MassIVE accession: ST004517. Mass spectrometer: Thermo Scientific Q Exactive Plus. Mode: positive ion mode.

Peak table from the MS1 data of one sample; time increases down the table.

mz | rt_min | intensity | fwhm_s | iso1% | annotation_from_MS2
162.076 | 0.82 | 5.8e6 | 4 | - |
255.145 | 0.82 | 5.5e6 | 2 | - |
144.065 | 0.82 | 5.1e6 | 6 | - |
204.087 | 0.83 | 4.9e7 | 3 | 8 | C8H14NO5+
222.097 | 0.83 | 3.0e7 | 3 | 7 | C8H16NO6+
176.092 | 0.83 | 2.7e7 | 3 | - |
114.091 | 0.83 | 2.5e7 | 3 | - |
138.055 | 0.83 | 2.0e7 | 3 | - |
277.103 | 0.83 | 2.0e7 | 3 | - |
219.098 | 0.83 | 1.8e7 | 3 | - | C8H15N2O5+
246.108 | 0.83 | 1.8e7 | 3 | 8 |
144.102 | 0.83 | 1.6e7 | 3 | - |
186.076 | 0.83 | 1.6e7 | 3 | - |
246.181 | 0.83 | 1.3e7 | 2 | - |
218.102 | 0.83 | 1.2e7 | 3 | - |
369.150 | 0.83 | 1.1e7 | 3 | - |
112.050 | 0.83 | 1.1e7 | 3 | - |
244.093 | 0.83 | 9.3e6 | 2 | - |
201.087 | 0.83 | 9.0e6 | 3 | - |
190.144 | 0.83 | 6.4e6 | 3 | - |
288.108 | 0.83 | 5.4e6 | 4 | - |
256.082 | 0.83 | 4.5e6 | 3 | - |
160.133 | 0.84 | 5.9e8 | 2 | 8 | C8H18NO2+
130.086 | 0.84 | 1.2e8 | 3 | 6 |
141.066 | 0.84 | 4.2e7 | 4 | 6 |
173.092 | 0.84 | 2.9e7 | 2 | - |
203.103 | 0.84 | 2.8e7 | 2 | - |
189.123 | 0.84 | 2.2e7 | 5 | 8 |
154.098 | 0.84 | 1.3e7 | 2 | - |
123.055 | 0.84 | 1.3e7 | 2 | - |
272.113 | 0.84 | 1.0e7 | 3 | 15 |
255.134 | 0.84 | 5.9e6 | 3 | - |
244.129 | 0.84 | 5.6e6 | 3 | - |
231.170 | 0.84 | 5.3e6 | 3 | - |
206.102 | 0.84 | 5.3e6 | 3 | - |
158.081 | 0.84 | 5.0e6 | 3 | - |
200.092 | 0.84 | 4.6e6 | 3 | - |
188.116 | 0.84 | 4.4e6 | 3 | - |
190.107 | 0.84 | 4.4e6 | 3 | - |
118.086 | 0.85 | 7.2e8 | 3 | 6 |
145.134 | 0.85 | 1.2e8 | 3 | 7 |
86.097 | 0.85 | 8.7e7 | 2 | - |
187.108 | 0.85 | 4.8e7 | 3 | - | C8H15N2O3+
217.118 | 0.85 | 3.3e7 | 3 | - | C9H17N2O4+
113.035 | 0.85 | 2.5e7 | 2 | - |
229.155 | 0.85 | 2.5e7 | 3 | - | C11H21N2O3+
247.129 | 0.85 | 2.3e7 | 3 | - |
233.150 | 0.85 | 2.2e7 | 3 | - | C10H21N2O4+
215.139 | 0.85 | 1.9e7 | 4 | 9 | Valylproline, C10H18N2O3 [M+H]+
175.108 | 0.85 | 1.9e7 | 3 | - |
174.076 | 0.85 | 1.8e7 | 3 | 10 | C7H12NO4+
231.098 | 0.85 | 1.5e7 | 3 | 8 |
186.087 | 0.85 | 1.4e7 | 3 | - |
245.113 | 0.85 | 1.2e7 | 3 | - |
219.134 | 0.85 | 1.1e7 | 3 | - |
230.114 | 0.85 | 9.5e6 | 3 | - |
128.107 | 0.85 | 9.3e6 | 3 | - |
245.150 | 0.85 | 8.6e6 | 3 | - |
128.071 | 0.85 | 8.5e6 | 3 | - |
294.118 | 0.85 | 7.6e6 | 3 | - |
203.139 | 0.85 | 7.5e6 | 3 | - |
253.155 | 0.85 | 7.1e6 | 2 | - |
205.118 | 0.85 | 7.0e6 | 4 | - |
261.145 | 0.85 | 7.0e6 | 3 | - |
229.118 | 0.85 | 6.9e6 | 3 | - |
152.054 | 0.85 | 6.8e6 | 3 | - |
188.092 | 0.85 | 6.1e6 | 3 | - |
260.197 | 0.85 | 5.9e6 | 3 | - |
276.108 | 0.85 | 5.8e6 | 2 | - |
91.054 | 0.85 | 4.7e6 | 3 | - |
231.134 | 0.85 | 4.6e6 | 3 | - |
276.155 | 0.85 | 4.4e6 | 3 | - |
233.113 | 0.85 | 4.3e6 | 3 | - |
241.155 | 0.85 | 4.2e6 | 2 | - |
86.097 | 0.87 | 1.4e8 | 2 | 10 |
132.102 | 0.91 | 8.4e8 | 5 | 0 |
133.105 | 0.91 | 5.7e7 | 5 | 2 |
173.165 | 0.91 | 7.2e6 | 5 | 11 | C9H21N2O+
217.155 | 0.91 | 7.0e6 | 5 | 10 | C10H21N2O3+
86.097 | 0.93 | 1.6e8 | 3 | 9 |
124.039 | 0.93 | 2.0e7 | 9 | - |
127.050 | 0.93 | 6.8e6 | 6 | - |
86.097 | 0.98 | 2.6e7 | 5 | - |
120.081 | 1.00 | 1.2e7 | 8 | 8 |
166.086 | 1.02 | 2.5e7 | 8 | 9 |
137.046 | 1.27 | 3.3e8 | 2 | 5 |
124.039 | 1.27 | 2.2e8 | 2 | 6 |
133.032 | 1.27 | 1.2e8 | 2 | 5 |
145.134 | 1.27 | 6.0e7 | 2 | 6 |
113.035 | 1.27 | 4.5e7 | 2 | 4 |
130.086 | 1.27 | 4.0e7 | 2 | 6 |
187.108 | 1.27 | 3.4e7 | 2 | 8 |
104.053 | 1.27 | 2.7e7 | 2 | - |
151.062 | 1.27 | 2.5e7 | 2 | - |
86.097 | 1.27 | 2.2e7 | 2 | 4 |
204.087 | 1.27 | 2.0e7 | 2 | 9 |
119.090 | 1.27 | 1.8e7 | 2 | 7 |
152.054 | 1.27 | 1.6e7 | 2 | 6 |
152.057 | 1.27 | 1.2e7 | 2 | - |
231.098 | 1.27 | 1.1e7 | 2 | - |
150.057 | 1.27 | 1.0e7 | 2 | - |
174.076 | 1.27 | 8.9e6 | 2 | 7 | C7H12NO4+
203.102 | 1.27 | 8.7e6 | 2 | - | C8H15N2O4+
141.066 | 1.27 | 8.5e6 | 2 | - |
230.186 | 1.27 | 7.5e6 | 2 | - |
161.137 | 1.27 | 7.3e6 | 2 | - |
84.081 | 1.27 | 6.5e6 | 3 | - |
173.092 | 1.27 | 6.2e6 | 2 | - |
186.087 | 1.27 | 6.0e6 | 2 | - |
102.055 | 1.27 | 6.0e6 | 2 | - |
247.129 | 1.27 | 5.7e6 | 2 | - |
128.107 | 1.27 | 5.3e6 | 2 | - |
224.128 | 1.27 | 4.6e6 | 2 | - |
188.092 | 1.27 | 4.6e6 | 2 | - |
254.125 | 1.27 | 4.4e6 | 2 | - |
153.041 | 1.28 | 1.2e8 | 3 | - |
217.118 | 1.28 | 2.6e7 | 3 | - | H-thr-pro-oh, C9H16N2O4 [M+H]+
116.071 | 1.28 | 1.5e7 | 3 | 6 |
245.113 | 1.28 | 7.9e6 | 3 | 10 | C10H17N2O5+
227.103 | 1.28 | 5.7e6 | 3 | - |
245.150 | 1.28 | 5.0e6 | 3 | - | C11H21N2O4+
229.155 | 1.28 | 4.9e6 | 7 | - |
318.120 | 1.33 | 6.1e6 | 4 | 15 |
182.081 | 1.36 | 3.0e8 | 5 | 10 |
165.055 | 1.36 | 5.5e7 | 4 | 9 |
136.076 | 1.36 | 5.0e7 | 5 | 8 | C8H10NO+
123.044 | 1.36 | 1.8e7 | 5 | 7 |
119.049 | 1.36 | 9.5e6 | 5 | 8 |
147.044 | 1.36 | 9.3e6 | 5 | 8 |
247.129 | 1.36 | 6.3e6 | 5 | 11 |
233.150 | 1.36 | 6.1e6 | 5 | 11 |
91.054 | 1.36 | 5.5e6 | 5 | 7 |
159.149 | 1.37 | 2.8e7 | 3 | 18 | C3:0 Cadaverine, C8H18N2O [M+H]+
205.118 | 1.37 | 8.2e6 | 5 | 8 |
159.149 | 1.40 | 5.9e7 | 3 | 9 | C3:0 Cadaverine, C8H18N2O [M+H]+
166.086 | 1.41 | 2.3e7 | 22 | 10 | C9H12NO2+
120.081 | 1.41 | 1.1e7 | 11 | 9 |
86.097 | 1.42 | 9.8e7 | 2 | - | C5H12N+
144.066 | 1.42 | 4.7e6 | 5 | 6 | C6H10NO3+
246.145 | 1.44 | 7.3e6 | 5 | 10 |
86.097 | 1.45 | 1.7e8 | 5 | 0 | C5H12N+
189.123 | 1.45 | 1.3e7 | 5 | 10 |
294.118 | 1.46 | 1.7e7 | 5 | 11 |
276.108 | 1.46 | 9.3e6 | 5 | 12 | C11H18NO7+
86.097 | 1.47 | 2.9e8 | 5 | 0 |
87.100 | 1.47 | 1.6e7 | 5 | 2 |
101.023 | 1.47 | 9.6e6 | 5 | 3 |
132.096 | 1.47 | 5.6e6 | 6 | - |
175.108 | 1.50 | 1.3e7 | 5 | 7 |
121.065 | 1.51 | 5.5e6 | 5 | 7 |
219.134 | 1.51 | 5.3e6 | 5 | 9 |
86.060 | 1.55 | 4.2e6 | 5 | 4 |
247.129 | 1.56 | 1.1e7 | 5 | 10 |
229.118 | 1.56 | 4.4e6 | 5 | 10 | C10H17N2O4+
132.097 | 1.59 | 5.7e6 | 13 | - |
217.155 | 1.60 | 4.6e6 | 5 | 12 |
132.102 | 1.62 | 7.9e8 | 14 | 5 |
86.097 | 1.62 | 1.8e8 | 4 | - |
133.105 | 1.62 | 5.2e7 | 12 | 3 |
127.050 | 1.67 | 1.9e7 | 6 | 6 |
137.046 | 1.69 | 1.1e7 | 6 | 6 |
86.097 | 1.71 | 2.3e7 | 4 | - |
88.076 | 1.79 | 5.4e6 | 4 | - | C4H10NO+
151.097 | 1.83 | 4.5e6 | 8 | 5 |
88.076 | 1.87 | 2.6e7 | 5 | - |
88.076 | 2.08 | 5.9e7 | 5 | 0 |
114.091 | 2.14 | 4.7e6 | 8 | - |
88.076 | 2.22 | 8.3e6 | 3 | - |
114.091 | 2.28 | 4.7e6 | 6 | - |
88.076 | 2.31 | 6.5e6 | 27 | - | C4H10NO+
217.155 | 2.32 | 5.3e6 | 7 | 10 |
120.081 | 2.33 | 7.0e6 | 4 | - |
100.076 | 2.39 | 1.0e7 | 5 | - |
100.076 | 2.46 | 1.3e7 | 4 | - |
215.139 | 2.48 | 6.3e6 | 34 | - | Valylproline, C10H18N2O3 [M+H]+
173.165 | 2.51 | 8.9e6 | 9 | 10 |
253.155 | 2.56 | 5.8e6 | 7 | 16 |
120.081 | 2.59 | 9.1e7 | 10 | - |
100.076 | 2.61 | 2.4e7 | 11 | 5 |
103.054 | 2.64 | 1.0e7 | 9 | - |
120.081 | 2.69 | 2.0e8 | 8 | 0 |
121.084 | 2.69 | 1.7e7 | 9 | 4 |
131.049 | 2.69 | 4.4e6 | 9 | 9 |
166.086 | 2.70 | 3.9e8 | 9 | 10 |
103.054 | 2.70 | 1.4e7 | 5 | 9 |
219.134 | 2.75 | 4.6e6 | 8 | 9 | Serylleucine, C9H18N2O4 [M+H]+
114.091 | 2.77 | 6.4e6 | 29 | - |
114.091 | 2.91 | 6.4e6 | 8 | - |
114.091 | 2.96 | 6.6e6 | 3 | - |
203.139 | 3.01 | 4.7e6 | 8 | 9 |
189.123 | 3.22 | 9.4e6 | 8 | 9 |
114.091 | 3.28 | 8.1e6 | 20 | - |
261.145 | 3.38 | 5.7e6 | 9 | 11 | C11H21N2O5+
195.123 | 3.39 | 1.4e7 | 11 | 8 |
240.181 | 3.39 | 9.9e6 | 12 | 11 |
220.118 | 3.42 | 1.9e7 | 10 | 9 | pantothenic acid, C9H17NO5 [M+H]+
114.091 | 3.49 | 9.6e6 | 14 | - |
254.160 | 3.50 | 4.3e6 | 8 | 10 |
114.091 | 3.63 | 1.1e7 | 6 | - |
189.123 | 3.69 | 9.3e6 | 7 | 8 | C8H17N2O3+
114.091 | 3.70 | 1.2e7 | 4 | - |
114.091 | 3.77 | 1.3e7 | 5 | - |
261.145 | 3.92 | 4.9e6 | 6 | 11 | C11H21N2O5+
279.134 | 3.93 | 4.7e6 | 7 | 15 | tyrosyl-proline, C14H18N2O4 [M+H]+
231.171 | 4.07 | 5.2e6 | 5 | 10 |
114.091 | 4.07 | 1.9e7 | 18 | - |
187.144 | 4.07 | 7.8e6 | 5 | 9 |
114.091 | 4.15 | 2.0e7 | 4 | - |
114.091 | 4.23 | 2.2e7 | 5 | - |
298.186 | 4.33 | 4.9e6 | 7 | 13 |
271.081 | 4.35 | 1.5e7 | 5 | 13 |
231.170 | 4.40 | 1.3e7 | 6 | 11 |
239.149 | 4.47 | 5.1e7 | 5 | 10 | C10H23O6+
284.207 | 4.47 | 2.1e7 | 6 | 12 |
256.175 | 4.47 | 1.8e7 | 5 | 10 |
223.108 | 4.49 | 6.1e6 | 4 | 12 | Glycyl-L-phenylalanine, C11H14N2O3 [M+H]+
205.097 | 4.53 | 1.3e8 | 4 | 12 |
188.070 | 4.53 | 7.8e7 | 4 | 12 |
114.091 | 4.55 | 2.7e7 | 20 | 6 |
253.128 | 4.55 | 7.6e6 | 4 | 10 |
298.186 | 4.55 | 7.4e6 | 4 | 13 |
270.155 | 4.55 | 7.0e6 | 4 | 10 |
229.155 | 4.56 | 3.8e7 | 13 | 12 |
114.091 | 4.80 | 3.1e7 | 6 | - |
114.091 | 4.84 | 3.5e7 | 3 | - |
211.108 | 4.91 | 3.1e7 | 4 | 11 | C10H15N2O3+
342.212 | 4.95 | 4.2e6 | 5 | 15 |
328.233 | 5.03 | 1.6e7 | 5 | 15 |
300.202 | 5.04 | 5.3e7 | 4 | 13 | C12H26O7 [M+NH4]+
283.175 | 5.04 | 3.1e7 | 3 | 13 |
114.091 | 5.08 | 4.3e7 | 15 | - |
314.181 | 5.14 | 1.2e7 | 4 | 12 |
342.212 | 5.14 | 6.8e6 | 4 | 15 |
114.091 | 5.22 | 4.7e7 | 7 | 0 |
253.165 | 5.24 | 4.6e6 | 7 | 11 |
245.186 | 5.29 | 8.2e6 | 4 | 12 |
269.113 | 5.35 | 5.3e6 | 4 | 12 |
130.159 | 5.36 | 1.0e7 | 4 | 8 |
372.259 | 5.48 | 1.3e7 | 3 | 17 |
344.228 | 5.49 | 6.2e7 | 3 | 16 |
327.201 | 5.49 | 1.6e7 | 3 | 15 | C14H30O8 [M+H]+
263.139 | 5.49 | 5.0e6 | 31 | 15 |
284.170 | 5.56 | 6.0e6 | 4 | 11 | C11H26NO7+
358.207 | 5.59 | 1.4e7 | 3 | 15 |
245.186 | 5.59 | 6.4e6 | 4 | 12 |
270.150 | 5.61 | 5.3e6 | 4 | 13 |
225.124 | 5.65 | 1.0e7 | 4 | 12 |
231.113 | 5.70 | 7.3e6 | 5 | 15 | Tetrahydroharman-3-carboxylic acid, C13H14N2O2 [M+H]+
388.254 | 5.86 | 6.1e7 | 3 | 18 | C16H34O9 [M+NH4]+
371.227 | 5.86 | 1.1e7 | 3 | 17 |
416.285 | 5.86 | 7.3e6 | 3 | 20 |
114.091 | 5.94 | 1.8e7 | 4 | - |
402.234 | 5.98 | 1.2e7 | 3 | 17 |
269.175 | 6.00 | 9.4e6 | 3 | 15 | C15H25O4+
114.091 | 6.05 | 1.6e7 | 3 | - |
328.197 | 6.08 | 1.0e7 | 4 | 14 |
432.280 | 6.19 | 5.1e7 | 4 | 20 |
415.254 | 6.19 | 9.3e6 | 4 | 20 |
460.311 | 6.19 | 4.3e6 | 4 | 21 |
446.260 | 6.32 | 1.1e7 | 4 | 20 |
504.337 | 6.48 | 4.5e6 | 4 | 25 |
476.306 | 6.49 | 4.7e7 | 4 | 22 |
372.223 | 6.49 | 1.2e7 | 4 | 16 |
459.280 | 6.49 | 9.4e6 | 4 | 22 |
114.091 | 6.56 | 1.5e7 | 7 | - |
490.285 | 6.61 | 9.4e6 | 4 | 22 |
114.091 | 6.68 | 1.4e7 | 15 | - |
520.332 | 6.76 | 4.0e7 | 3 | 25 |
503.306 | 6.76 | 9.1e6 | 3 | 24 |
416.249 | 6.86 | 1.2e7 | 4 | 18 |
534.312 | 6.88 | 9.3e6 | 3 | 23 |
114.091 | 6.93 | 1.3e7 | 11 | - |
564.359 | 6.99 | 3.8e7 | 3 | 27 | dodecaethylene glycol, C24H50O13 [M+NH4]+
547.332 | 6.99 | 6.0e6 | 3 | 25 |
114.091 | 7.09 | 1.3e7 | 12 | - |
578.338 | 7.13 | 8.2e6 | 4 | 27 |
460.275 | 7.18 | 1.0e7 | 4 | 20 | C19H42NO11+
608.385 | 7.22 | 3.2e7 | 3 | 29 | HO-PEG13-OH, C26H54O14 [M+NH4]+
296.183 | 7.22 | 5.9e6 | 3 | 28 |
622.364 | 7.35 | 6.2e6 | 10 | 30 |
114.091 | 7.36 | 1.2e7 | 8 | - |
335.223 | 7.41 | 1.8e7 | 4 | 32 |
652.411 | 7.43 | 2.0e7 | 3 | 31 | C28H62NO15+
326.709 | 7.43 | 1.4e7 | 3 | 31 |
318.196 | 7.43 | 1.2e7 | 3 | 30 |
504.301 | 7.45 | 1.1e7 | 4 | 24 |
666.390 | 7.55 | 4.9e6 | 10 | 31 |
342.212 | 7.55 | 4.9e6 | 5 | 31 |
357.236 | 7.61 | 3.6e7 | 3 | 34 |
348.722 | 7.61 | 2.1e7 | 3 | 35 |
340.209 | 7.61 | 1.4e7 | 3 | 32 |
696.437 | 7.61 | 1.4e7 | 3 | 33 |
417.216 | 7.62 | 4.9e6 | 4 | 17 | C18H33N4O5S+
548.327 | 7.70 | 9.6e6 | 3 | 25 |
364.225 | 7.74 | 1.0e7 | 6 | 32 |
355.712 | 7.74 | 4.4e6 | 6 | 32 |
379.249 | 7.78 | 3.8e7 | 3 | 37 |
370.736 | 7.78 | 2.2e7 | 3 | 37 |
362.222 | 7.78 | 1.4e7 | 3 | 34 |
740.463 | 7.78 | 7.4e6 | 3 | 37 |
386.238 | 7.92 | 1.0e7 | 9 | 35 |
377.725 | 7.92 | 4.9e6 | 6 | 34 |
592.353 | 7.93 | 9.1e6 | 3 | 28 |
401.262 | 7.94 | 4.2e7 | 4 | 40 |
392.748 | 7.94 | 2.3e7 | 4 | 36 |
784.489 | 7.94 | 5.9e6 | 3 | 41 |
384.235 | 7.96 | 1.3e7 | 4 | 36 |
114.091 | 8.05 | 1.1e7 | 8 | - |
408.251 | 8.08 | 1.3e7 | 8 | 37 |
399.738 | 8.08 | 5.5e6 | 6 | 35 |
360.165 | 8.08 | 4.7e6 | 4 | 18 |
423.275 | 8.10 | 4.6e7 | 4 | 41 |
414.762 | 8.10 | 2.4e7 | 3 | 37 |
406.248 | 8.10 | 1.3e7 | 3 | 39 |
828.515 | 8.10 | 4.8e6 | 3 | 39 |
636.380 | 8.14 | 6.6e6 | 4 | 31 |
114.091 | 8.22 | 1.1e7 | 7 | - |
430.265 | 8.22 | 1.1e7 | 9 | 42 |
421.752 | 8.22 | 5.5e6 | 6 | 40 |
445.288 | 8.25 | 4.1e7 | 3 | 44 |
436.775 | 8.25 | 2.2e7 | 3 | 43 |
428.262 | 8.25 | 1.1e7 | 4 | 44 |
680.406 | 8.33 | 5.9e6 | 3 | 33 |
452.278 | 8.37 | 1.1e7 | 9 | 44 |
443.764 | 8.37 | 5.1e6 | 7 | 42 |
467.301 | 8.38 | 3.9e7 | 4 | 46 |
458.788 | 8.38 | 2.1e7 | 4 | 45 |
450.275 | 8.38 | 1.1e7 | 4 | 44 |
114.091 | 8.38 | 1.1e7 | 8 | - |
404.191 | 8.39 | 7.8e6 | 5 | 19 |
474.291 | 8.50 | 1.1e7 | 8 | 42 |
371.233 | 8.50 | 8.1e6 | 3 | 33 |
465.778 | 8.50 | 5.1e6 | 6 | 39 |
489.314 | 8.51 | 3.8e7 | 3 | 48 |
480.801 | 8.51 | 1.9e7 | 3 | 47 |
472.288 | 8.51 | 1.0e7 | 3 | 48 |
98.984 | 8.54 | 5.8e6 | 4 | - |
114.091 | 8.57 | 1.1e7 | 43 | - |
183.078 | 8.59 | 7.3e7 | 5 | 6 |
98.984 | 8.59 | 1.3e7 | 3 | - |
155.047 | 8.59 | 8.4e6 | 5 | 4 |
511.327 | 8.63 | 3.3e7 | 4 | 50 |
502.814 | 8.63 | 1.6e7 | 4 | 51 |
496.304 | 8.63 | 1.0e7 | 8 | 46 |
494.301 | 8.63 | 8.6e6 | 4 | 48 |
487.790 | 8.63 | 4.8e6 | 7 | 49 |
448.218 | 8.65 | 8.9e6 | 5 | 24 |
393.246 | 8.66 | 9.9e6 | 4 | 37 |
533.340 | 8.75 | 3.6e7 | 3 | 51 |
524.827 | 8.75 | 1.6e7 | 3 | 53 |
518.317 | 8.75 | 1.1e7 | 8 | 49 |
516.314 | 8.75 | 9.2e6 | 3 | 48 |
319.165 | 8.75 | 4.3e6 | 4 | 18 | C17H23N2O4+
415.259 | 8.82 | 1.1e7 | 3 | 37 |
406.746 | 8.82 | 5.1e6 | 3 | 39 |
538.327 | 8.86 | 7.1e6 | 4 | 55 |
555.353 | 8.87 | 2.9e7 | 4 | 53 |
546.840 | 8.87 | 1.2e7 | 4 | 55 |
540.330 | 8.87 | 1.0e7 | 6 | 50 |
492.244 | 8.87 | 9.4e6 | 4 | 24 |
577.366 | 8.97 | 2.3e7 | 4 | 59 |
568.853 | 8.97 | 1.2e7 | 4 | 54 |
437.273 | 8.97 | 1.1e7 | 4 | 41 |
560.340 | 8.97 | 6.3e6 | 4 | 54 |
428.759 | 8.97 | 5.6e6 | 4 | 40 |
562.343 | 8.98 | 8.7e6 | 7 | 55 |
599.380 | 9.07 | 2.1e7 | 3 | 62 |
590.866 | 9.07 | 9.2e6 | 3 | 57 |
536.270 | 9.07 | 7.8e6 | 5 | 26 |
582.353 | 9.07 | 5.5e6 | 3 | 58 |
459.286 | 9.09 | 1.1e7 | 4 | 44 |
584.356 | 9.09 | 8.5e6 | 6 | 54 |
450.772 | 9.09 | 5.4e6 | 4 | 42 |
321.181 | 9.17 | 1.4e7 | 4 | 19 |
621.393 | 9.17 | 1.4e7 | 3 | 62 |
420.273 | 9.17 | 1.1e7 | 3 | 63 |
612.879 | 9.17 | 6.3e6 | 3 | 57 |
606.369 | 9.18 | 6.5e6 | 7 | 59 |
481.299 | 9.22 | 1.1e7 | 4 | 47 |
472.786 | 9.22 | 4.9e6 | 4 | 47 |
580.296 | 9.23 | 6.8e6 | 5 | 26 |
434.949 | 9.26 | 1.4e7 | 4 | 62 |
643.406 | 9.26 | 8.9e6 | 4 | 63 |
429.273 | 9.26 | 5.2e6 | 4 | 61 |
423.598 | 9.26 | 5.0e6 | 4 | 65 |
628.383 | 9.27 | 5.1e6 | 7 | 61 |
503.312 | 9.33 | 9.9e6 | 4 | 51 |
494.799 | 9.33 | 4.5e6 | 4 | 46 |
449.624 | 9.34 | 1.6e7 | 3 | 69 |
665.419 | 9.34 | 7.3e6 | 3 | 69 |
438.273 | 9.34 | 6.8e6 | 3 | 59 |
443.949 | 9.34 | 5.9e6 | 4 | 59 |
432.598 | 9.34 | 4.3e6 | 4 | 68 |
624.322 | 9.39 | 5.9e6 | 5 | 32 |
464.299 | 9.42 | 1.6e7 | 4 | 66 |
447.273 | 9.42 | 4.8e6 | 4 | 72 |
687.432 | 9.42 | 4.8e6 | 4 | 71 |
593.333 | 9.43 | 1.4e7 | 7 | 36 |
452.949 | 9.43 | 7.0e6 | 4 | 66 |
458.624 | 9.43 | 6.7e6 | 4 | 67 |
